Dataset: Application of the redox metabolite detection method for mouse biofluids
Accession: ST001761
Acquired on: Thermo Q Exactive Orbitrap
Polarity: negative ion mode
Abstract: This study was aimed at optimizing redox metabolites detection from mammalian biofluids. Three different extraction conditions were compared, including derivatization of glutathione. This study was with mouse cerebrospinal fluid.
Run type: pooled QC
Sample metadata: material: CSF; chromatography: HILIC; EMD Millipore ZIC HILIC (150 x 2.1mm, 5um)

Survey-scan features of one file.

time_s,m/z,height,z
164,115.040,2.1e5,-
164,148.990,1.9e5,-
164,179.006,1.7e5,-
164,121.004,1.5e5,-
164,148.988,1.3e5,-
164,178.980,1.2e5,-
164,220.021,7.1e4,-
164,169.985,4.2e4,-
164,258.064,3.9e4,-
166,261.939,2.5e5,1
166,256.048,1.9e5,-
166,134.048,5.3e4,-
166,111.001,4.5e4,-
167,245.032,3.2e5,1
167,324.951,8.0e4,-
167,150.991,4.8e5,-
167,136.995,2.5e5,-
167,284.959,1.5e5,1
167,126.013,1.1e5,-
167,228.933,1.0e5,-
167,149.995,8.1e4,-
167,214.038,4.5e4,-
167,149.992,4.0e4,-
169,397.951,4.9e5,-
169,399.946,6.3e4,-
169,138.021,5.7e5,-
169,125.037,3.4e5,-
169,153.068,1.3e5,-
169,442.936,8.9e4,-
169,170.011,8.4e4,-
169,98.002,7.7e4,-
169,305.054,7.0e4,-
169,128.010,4.7e4,-
170,469.960,1.1e5,-
170,384.966,1.0e5,-
170,183.079,7.1e4,-
172,179.000,3.3e5,-
172,149.001,2.0e5,-
172,179.993,1.4e5,-
172,169.999,1.0e5,-
172,398.955,8.9e4,-
172,204.053,7.3e4,-
172,193.017,6.4e4,-
172,310.005,5.5e4,-
172,139.024,5.3e4,-
172,186.042,4.7e4,-
172,169.986,4.6e4,-
172,110.982,4.4e4,-
172,244.948,3.9e4,-
172,170.993,3.8e4,-
173,135.058,2.9e5,-
173,83.014,1.1e5,-
173,96.978,8.2e4,-
173,114.937,8.1e4,-
173,148.025,7.2e4,-
173,508.950,5.6e4,-
173,396.951,4.9e4,-
173,126.977,4.5e4,-
173,179.010,3.8e4,-
175,101.061,2.5e5,-
175,178.986,2.2e5,-
175,98.002,1.4e5,-
175,114.021,5.6e4,-
176,71.014,3.8e4,-
178,262.976,1.2e5,-
178,115.077,5.2e5,-
178,366.973,3.4e5,-
178,144.031,1.6e5,-
178,84.010,1.1e5,-
178,157.009,9.7e4,-
178,98.025,7.2e4,-
178,172.026,4.4e4,-
179,468.957,5.2e5,-
179,223.987,4.7e5,-
179,151.964,9.9e4,-
179,122.969,9.8e4,-
179,123.903,8.9e4,-
179,148.989,8.7e4,-
179,219.970,8.1e4,-
179,97.000,7.7e4,-
179,273.027,6.6e4,-
179,175.026,6.3e4,-
179,125.901,4.7e4,-
179,194.990,4.1e4,-
181,150.991,5.9e5,-
181,161.991,4.8e5,1
181,448.969,2.9e5,1
181,195.005,1.9e5,-
181,132.931,1.1e5,-
181,306.967,9.8e4,-
181,116.935,8.7e4,-
181,123.009,5.6e4,-
181,125.025,3.7e4,-
181,367.361,3.7e4,-
182,105.020,2.9e5,-
182,218.986,7.5e4,-
182,100.041,4.6e4,-
184,121.030,6.3e5,1
184,290.982,5.4e5,1
184,130.932,2.1e5,-
184,114.937,1.9e5,-
184,135.003,5.1e4,-
185,378.992,2.0e5,-
185,151.965,1.9e5,-
185,124.995,9.6e4,-
185,105.937,9.6e4,-
185,311.917,5.6e4,-
185,470.952,4.7e4,-
185,97.984,4.5e4,-
185,107.935,4.3e4,-
187,107.992,2.9e5,-
187,383.969,2.9e5,1
187,122.003,2.8e5,-
187,179.001,2.5e5,-
187,224.980,2.5e5,-
187,149.001,1.3e5,-
187,133.996,1.0e5,-
187,149.995,8.4e4,-
187,155.048,5.4e4,-
187,222.995,5.3e4,-
187,143.036,4.5e4,-
188,110.992,5.8e5,-
188,382.977,5.7e5,-
188,126.969,5.3e5,-
188,174.042,2.5e5,-
188,480.896,1.2e5,1
188,180.997,8.6e4,-
188,146.025,6.1e4,-
188,183.985,5.5e4,-
188,199.984,4.7e4,-
188,224.988,4.5e4,-
190,259.048,7.8e4,-
190,121.030,5.7e5,-
190,100.986,2.7e5,-
190,179.005,1.2e5,-
190,205.037,9.4e4,-
190,158.011,9.3e4,-
190,170.003,8.4e4,-
190,151.991,4.1e4,-
190,111.021,4.1e4,-
191,152.973,3.8e5,-
191,150.003,3.1e5,-
191,260.925,2.4e5,-
191,178.987,2.2e5,-
191,117.057,1.8e5,-
191,149.001,1.7e5,-
191,95.981,1.6e5,-
191,73.030,1.1e5,-
191,165.998,9.7e4,-
191,165.994,7.5e4,-
191,121.005,6.1e4,-
191,458.880,5.1e4,-
191,131.036,4.4e4,-
191,500.926,4.0e4,-
191,113.062,3.8e4,-
193,366.003,6.6e4,-
193,215.022,5.0e5,-
193,397.003,4.4e5,1
193,151.965,2.9e5,-
193,152.985,1.7e5,-
193,392.990,1.7e5,-
193,462.905,6.4e4,1
193,414.924,4.8e4,-
193,131.073,4.1e4,-
194,167.990,4.6e5,1
194,320.976,1.6e5,1
194,381.985,9.0e4,-
194,490.886,7.4e4,-
194,112.987,7.4e4,-
194,203.022,5.0e4,-
194,301.998,5.0e4,-
194,220.149,4.4e4,-
194,145.016,3.8e4,-
196,150.988,5.3e5,-
196,124.000,8.4e4,-
197,128.036,1.5e5,-
197,321.968,9.7e4,1
197,177.999,8.7e4,-
197,694.901,6.7e4,1
197,242.007,4.6e4,-
197,554.890,4.3e4,-
197,154.016,4.2e4,-
197,178.981,4.0e4,-
197,393.993,3.9e4,-
199,111.010,3.2e5,-
199,129.093,2.1e5,-
199,216.935,1.2e5,-
199,322.983,1.1e5,1
199,99.010,9.1e4,-
199,224.085,7.1e4,-
199,93.019,4.9e4,-
199,134.049,4.8e4,-
200,448.923,5.6e5,1
200,412.959,4.1e5,-
200,426.901,3.0e5,-
200,152.985,2.6e5,-
200,152.997,2.1e5,-
200,426.988,2.0e5,-
200,898.858,1.5e5,-
200,404.932,1.5e5,-
200,413.957,1.2e5,-
200,169.009,1.1e5,-
200,96.978,1.1e5,-
200,427.014,9.6e4,-
200,121.984,8.6e4,-
200,375.943,7.5e4,-
200,148.025,7.2e4,-
200,672.916,7.0e4,-
200,223.079,3.9e4,-
202,309.177,4.8e4,-
202,426.916,6.2e5,-
202,294.962,4.8e5,-
202,136.995,2.8e5,-
202,122.008,2.4e5,-
202,426.980,2.0e5,-
202,106.737,1.4e5,-
202,430.944,1.2e5,-
202,488.916,1.1e5,-
202,97.984,9.6e4,-
202,426.998,9.4e4,-
202,526.867,7.6e4,-
202,105.977,6.7e4,-
202,169.016,6.6e4,-
202,266.153,5.4e4,-
202,90.010,5.2e4,-
202,385.949,4.6e4,-
202,464.897,4.2e4,-
203,426.893,1.4e5,-
203,167.995,6.0e5,-
203,876.875,4.1e5,1
203,186.006,1.0e5,-
203,188.022,8.9e4,-
203,212.022,7.0e4,-
203,899.860,6.5e4,-
203,201.983,6.3e4,-
203,426.705,6.0e4,-
203,414.959,4.0e4,-
205,430.930,5.7e5,1
205,854.893,5.4e5,1
205,114.969,3.9e5,-
205,183.068,3.3e5,-
205,153.008,3.0e5,-
205,184.954,2.6e5,-
205,141.956,2.1e5,-
205,166.056,1.7e5,-
205,167.959,1.5e5,-
205,178.984,1.5e5,-
205,152.000,1.4e5,-
205,220.020,1.2e5,-
205,124.992,1.1e5,-
205,563.920,1.0e5,-
205,164.019,9.0e4,-
205,263.956,9.0e4,-
205,140.972,8.7e4,-
205,80.981,7.7e4,-
206,76.971,2.4e5,-
206,113.961,2.3e5,-
206,111.987,1.0e5,-
206,295.966,9.2e4,-
206,231.956,9.0e4,-
206,262.963,7.6e4,-
206,184.980,5.9e4,-
206,408.985,4.7e4,-
206,520.966,4.7e4,-
208,87.046,2.8e5,-
208,105.022,1.8e5,-
208,161.010,1.5e5,-
209,170.959,5.6e5,-
209,185.962,5.1e5,-
209,128.965,5.0e5,-
209,181.992,1.5e5,-
209,109.988,1.3e5,-
209,188.954,1.1e5,-
209,228.206,1.0e5,-
211,844.902,4.4e5,-
211,824.917,3.8e5,-
211,179.990,3.1e5,-
211,92.015,3.0e5,-
211,426.978,2.4e5,-
211,95.014,1.9e5,-
211,258.009,1.8e5,-
211,290.958,1.5e5,-
211,83.992,1.1e5,-
211,308.961,8.6e4,-
212,229.955,5.5e5,-
212,89.025,5.3e5,-
212,135.031,5.0e5,-
212,261.960,4.0e5,-
212,155.964,2.4e5,-
212,291.951,1.7e5,-
212,155.989,1.7e5,-
212,197.482,1.6e5,-
212,122.008,1.6e5,-
212,394.909,1.6e5,-
212,293.954,1.4e5,-
212,384.945,1.3e5,-
214,93.035,1.9e5,-
214,259.970,1.8e5,-
214,84.976,1.2e5,-
215,212.966,3.6e5,-
215,257.949,3.3e5,-
215,417.954,2.2e5,-
215,258.022,1.6e5,-
215,322.991,1.6e5,-
215,395.049,1.5e5,-
215,372.960,1.4e5,-
215,260.003,1.2e5,-
216,531.946,2.3e5,-
216,394.759,2.1e5,-
217,127.972,4.4e5,-
217,234.987,1.8e5,-
217,343.969,1.7e5,-
218,273.969,3.7e5,-
218,261.991,3.1e5,-
218,395.040,2.6e5,-
218,394.903,2.5e5,-
218,618.960,2.5e5,-
220,229.976,5.2e5,-
220,395.057,2.1e5,-
220,310.979,2.0e5,-
221,257.936,6.6e5,-
221,94.997,4.3e5,-
223,176.985,5.7e5,-
223,138.969,5.7e5,-
223,661.125,2.7e5,-
224,207.983,5.3e5,-
226,353.976,4.4e5,-
227,151.995,5.0e5,-
228,87.996,6.2e5,-
228,283.266,4.8e5,-
230,325.187,5.9e5,-
233,395.181,4.4e5,-
234,201.998,6.5e5,-
243,395.056,5.5e5,-
249,258.481,2.4e5,-
255,395.047,5.5e5,-
258,311.170,6.4e5,-
258,87.009,4.8e5,-
258,394.917,4.6e5,-
258,584.979,4.0e5,-
258,322.989,2.8e5,-
259,395.941,1.9e5,-
259,89.025,6.7e5,-
259,167.005,4.7e5,-
259,256.237,3.6e5,-
259,372.958,2.4e5,-
259,335.018,2.3e5,-
259,594.980,2.2e5,-
259,494.892,1.8e5,-
261,234.986,1.6e5,-
262,394.925,3.9e5,-
262,117.020,3.9e5,-
262,291.975,3.6e5,-
262,394.761,1.9e5,-
262,306.968,1.8e5,-
262,343.969,1.6e5,-
264,325.185,5.8e5,-
264,259.019,4.3e5,-
264,93.035,2.5e5,-
264,153.989,2.4e5,-
264,259.000,2.2e5,-
264,95.980,2.0e5,-
264,171.103,1.7e5,-
264,284.268,1.2e5,-
264,292.965,1.2e5,-
264,239.060,1.1e5,-
264,585.983,1.0e5,-
264,261.990,9.7e4,-
265,218.104,4.7e5,-
265,352.992,1.6e5,-
265,383.970,1.3e5,-
265,395.182,1.3e5,-
265,307.005,1.2e5,-
265,258.022,8.5e4,-
267,506.950,2.4e5,-
267,183.972,2.1e5,-
267,306.020,1.9e5,-
267,168.082,1.5e5,-
267,134.007,1.5e5,-
267,170.010,1.2e5,-
267,242.222,1.1e5,-
267,745.987,1.1e5,-
267,345.002,1.0e5,-
267,305.979,6.1e4,-
268,326.189,1.0e5,-
268,135.030,4.3e5,-
268,101.061,2.4e5,-
268,120.999,2.3e5,-
268,128.036,1.9e5,-
268,135.946,1.7e5,-
268,154.994,1.1e5,-
268,228.951,1.0e5,-
268,418.943,9.4e4,-
268,158.127,8.6e4,-
268,365.976,7.6e4,-
268,82.996,7.4e4,-
269,689.157,8.2e4,-
269,834.907,2.1e5,-
269,661.124,2.1e5,-
269,286.920,1.8e5,-
